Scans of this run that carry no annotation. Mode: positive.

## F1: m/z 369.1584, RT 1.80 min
strong (>30%): 369.160
medium (5-30%): 367.169 353.165 331.946 269.920 247.916 229.902 214.899 189.040 180.073 161.071 147.052 121.069 84.923

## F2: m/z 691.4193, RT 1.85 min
strong (>30%): 357.193 355.214
medium (5-30%): 375.202 373.188 359.208 358.196 356.221 355.177

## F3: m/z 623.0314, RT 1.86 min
strong (>30%): 623.032 540.003 477.984
medium (5-30%): 558.015 541.004 475.989 457.978 455.982 415.966 413.969 393.963 351.949 331.944 289.929

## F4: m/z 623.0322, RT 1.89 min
strong (>30%): 623.031 540.003 477.985
medium (5-30%): 558.014 541.007 475.989 455.981 415.965 413.968 393.963 351.950 331.942
weak (<5%): 457.978 289.930

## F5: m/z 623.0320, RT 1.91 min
strong (>30%): 623.032 540.004 477.985
medium (5-30%): 558.015 541.005 475.990 455.983 415.964 413.970 393.962 351.949 331.943
weak (<5%): 457.977 289.928

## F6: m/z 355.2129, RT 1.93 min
strong (>30%): 355.213
medium (5-30%): 338.174 274.090 177.058 175.088 145.077 134.070 133.070
weak (<5%): 232.881 220.913 143.058 142.051 123.049

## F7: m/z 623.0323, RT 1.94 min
strong (>30%): 623.032 540.003 477.985
medium (5-30%): 558.015 541.008 475.988 457.977 455.982 415.965 413.970 393.962 351.949 331.942 289.929

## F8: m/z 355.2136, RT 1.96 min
strong (>30%): 355.213
medium (5-30%): 302.923 220.947 198.116 183.006 177.068 175.085 153.064 143.057 125.063 107.056

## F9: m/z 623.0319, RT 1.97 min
strong (>30%): 623.032 540.003 477.984
medium (5-30%): 558.015 541.007 475.990 457.978 455.981 415.967 413.971 393.962 351.949 331.942 289.928

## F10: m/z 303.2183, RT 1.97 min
strong (>30%): 303.221 163.085 161.071 159.091 145.073 135.089 133.073 131.058 121.071 119.055 109.032 107.053 105.037 93.036

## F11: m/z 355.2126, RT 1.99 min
strong (>30%): 355.213
medium (5-30%): 341.170 268.875 232.916 161.103 159.088 149.072 145.074 133.075 123.051 120.062 119.054 109.070 81.033

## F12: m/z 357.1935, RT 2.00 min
strong (>30%): 357.194 355.214 355.176
medium (5-30%): 339.177 314.890 239.126 225.141 204.868 182.090 173.109 173.073 165.068 119.052 105.037

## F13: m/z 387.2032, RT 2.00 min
strong (>30%): 387.206 359.178
medium (5-30%): 385.225 385.153 373.155 369.191 361.154 343.152 341.170 325.206 271.114 214.078 198.081 130.973

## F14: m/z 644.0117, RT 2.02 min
strong (>30%): 341.196 339.180 327.216 326.205 325.202
medium (5-30%): 644.012 602.025 359.167 343.214 342.198 341.154 328.219 327.181 323.192

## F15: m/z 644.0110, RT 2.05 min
strong (>30%): 644.010 341.197 327.218 325.200
medium (5-30%): 602.031 343.214 342.207 340.186 339.181 328.218 326.206 323.190 315.144 298.882

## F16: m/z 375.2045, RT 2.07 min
strong (>30%): 375.205 373.190 84.993
medium (5-30%): 357.191 341.174 327.140 317.194 297.194 287.111 189.083 157.075 148.987 144.074 131.057

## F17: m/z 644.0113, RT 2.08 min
strong (>30%): 339.181 327.217 325.202
medium (5-30%): 644.013 603.048 602.023 343.210 342.199 341.196 337.162 328.222 327.176 326.206 307.140

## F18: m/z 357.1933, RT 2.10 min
strong (>30%): 357.194
medium (5-30%): 355.214 355.177
weak (<5%): 223.043 199.128 197.111 187.125 173.104 171.090 165.044 157.078 141.041 133.071 121.072

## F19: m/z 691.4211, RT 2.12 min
strong (>30%): 357.193
medium (5-30%): 359.206 358.197 355.213 355.180

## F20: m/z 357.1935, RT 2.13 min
strong (>30%): 357.193
medium (5-30%): 355.214 355.180
weak (<5%): 299.138 253.181 193.080 183.093 173.109 159.093 149.071 145.075 143.055 133.070 105.039

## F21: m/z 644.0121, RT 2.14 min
strong (>30%): 644.010 341.200 327.219 325.202
medium (5-30%): 602.011 357.189 344.223 343.206 342.201 340.181 339.181 328.218 326.207 323.186

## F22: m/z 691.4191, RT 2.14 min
strong (>30%): 357.193
medium (5-30%): 373.191 359.206 358.198 356.215 355.214 355.178
weak (<5%): 375.207

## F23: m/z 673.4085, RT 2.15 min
strong (>30%): 357.193 355.214
medium (5-30%): 359.204 358.198 356.219 355.179 341.199 339.182
weak (<5%): 371.173

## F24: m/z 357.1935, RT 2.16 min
strong (>30%): 357.193
medium (5-30%): 355.214 355.177
weak (<5%): 339.183 313.204 233.131 221.112 189.082 185.109 147.090 131.055 105.038 91.019 81.032

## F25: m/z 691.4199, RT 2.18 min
strong (>30%): 373.189 358.195 357.193 355.214 355.179
medium (5-30%): 389.187 376.215 375.206 373.151 371.176 359.207 356.215 341.194 339.183

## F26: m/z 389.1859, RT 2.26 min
strong (>30%): 389.185 341.168
medium (5-30%): 387.256 387.205 387.167 373.188 371.178 359.176 323.153 317.131 315.148 217.142 201.038 175.087

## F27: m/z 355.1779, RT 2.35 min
strong (>30%): 355.181
medium (5-30%): 237.854 232.940 195.098 189.085 175.085 174.073 173.115 173.075 160.098 159.056 125.069 121.072 93.035

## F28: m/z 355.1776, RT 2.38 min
strong (>30%): 355.178
medium (5-30%): 353.160 247.081 215.122 197.110 179.049 158.043 157.073 143.060 133.073 121.069 109.033 107.052 105.036

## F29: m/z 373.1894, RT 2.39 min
strong (>30%): 373.189 371.177
medium (5-30%): 355.186 331.937 315.194 315.143 296.940 247.919 175.085 165.064 107.053 105.038 100.939 58.921

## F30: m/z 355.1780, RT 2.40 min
strong (>30%): 355.178
medium (5-30%): 353.199 353.163 314.237 292.890 189.065 175.088 171.093 147.054 133.074 124.959 109.070 107.052 95.015

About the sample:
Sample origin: Sarcophyton trocheliophorum
MS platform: maXis
Extract: dichloromethane-methanol (1:1)
Method: C18 reverse phase, ESI positive, maXis
Latitude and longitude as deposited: 7.08 N, 134.26 E
Material: soft coral tissue, dried
Study: Sarcophyton coral samples from Palau
